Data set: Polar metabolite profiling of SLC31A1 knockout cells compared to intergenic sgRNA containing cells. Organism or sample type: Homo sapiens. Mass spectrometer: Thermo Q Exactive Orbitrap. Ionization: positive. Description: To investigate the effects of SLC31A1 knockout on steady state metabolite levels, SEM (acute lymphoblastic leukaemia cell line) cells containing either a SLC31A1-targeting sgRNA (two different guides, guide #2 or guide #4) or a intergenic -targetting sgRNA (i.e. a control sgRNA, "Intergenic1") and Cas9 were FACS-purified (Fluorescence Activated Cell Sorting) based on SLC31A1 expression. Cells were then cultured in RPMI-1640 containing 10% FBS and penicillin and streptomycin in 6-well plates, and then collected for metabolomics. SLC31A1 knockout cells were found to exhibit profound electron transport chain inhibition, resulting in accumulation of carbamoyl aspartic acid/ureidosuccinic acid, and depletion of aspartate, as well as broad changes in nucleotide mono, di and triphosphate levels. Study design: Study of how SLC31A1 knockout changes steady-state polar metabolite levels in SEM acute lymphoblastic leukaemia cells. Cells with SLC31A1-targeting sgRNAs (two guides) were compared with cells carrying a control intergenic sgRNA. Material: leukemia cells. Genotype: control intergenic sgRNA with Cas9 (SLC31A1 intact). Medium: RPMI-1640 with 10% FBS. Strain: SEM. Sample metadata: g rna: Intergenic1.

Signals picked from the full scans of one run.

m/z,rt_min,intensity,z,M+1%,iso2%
167.045,7.23,3.1e5,-,-,-
253.111,7.23,2.2e5,-,-,-
215.066,7.25,1.8e6,1,13,-
260.113,7.25,1.6e6,1,12,-
260.053,7.25,5.4e5,-,-,-
223.095,7.25,5.2e5,-,-,-
212.106,7.25,4.1e5,-,-,-
120.070,7.25,3.9e5,-,-,-
121.063,7.25,2.4e5,-,-,-
451.172,7.25,2.3e5,-,-,-
329.134,7.25,2.2e5,-,-,-
103.039,7.27,1.1e6,-,-,-
156.102,7.27,8.1e5,-,-,-
323.144,7.27,2.3e5,-,-,-
127.050,7.29,1.7e6,-,-,-
326.070,7.29,6.6e5,-,-,-
246.145,7.29,4.6e5,-,-,-
135.055,7.29,4.4e5,-,-,-
326.108,7.29,4.3e5,-,-,-
215.094,7.29,2.9e5,-,-,-
222.184,7.29,2.8e5,-,-,-
137.035,7.31,2.0e6,-,-,-
235.071,7.31,2.6e5,-,-,-
169.097,7.33,1.3e6,-,-,-
117.068,7.33,1.3e6,-,-,-
109.040,7.33,5.5e5,-,-,-
244.093,7.33,5.0e5,-,-,-
155.010,7.33,4.5e5,-,-,-
390.138,7.33,2.9e5,-,-,-
197.044,7.33,2.6e5,-,-,-
116.062,7.35,4.9e5,-,-,-
257.149,7.35,2.7e5,-,-,-
122.089,7.36,5.7e5,-,-,-
99.055,7.36,3.3e5,-,-,-
149.060,7.36,2.3e5,-,-,-
157.097,7.38,1.6e6,-,-,-
130.159,7.38,5.6e5,-,-,-
327.158,7.38,5.2e5,-,-,-
163.111,7.38,4.0e5,-,-,-
124.089,7.38,3.5e5,-,-,-
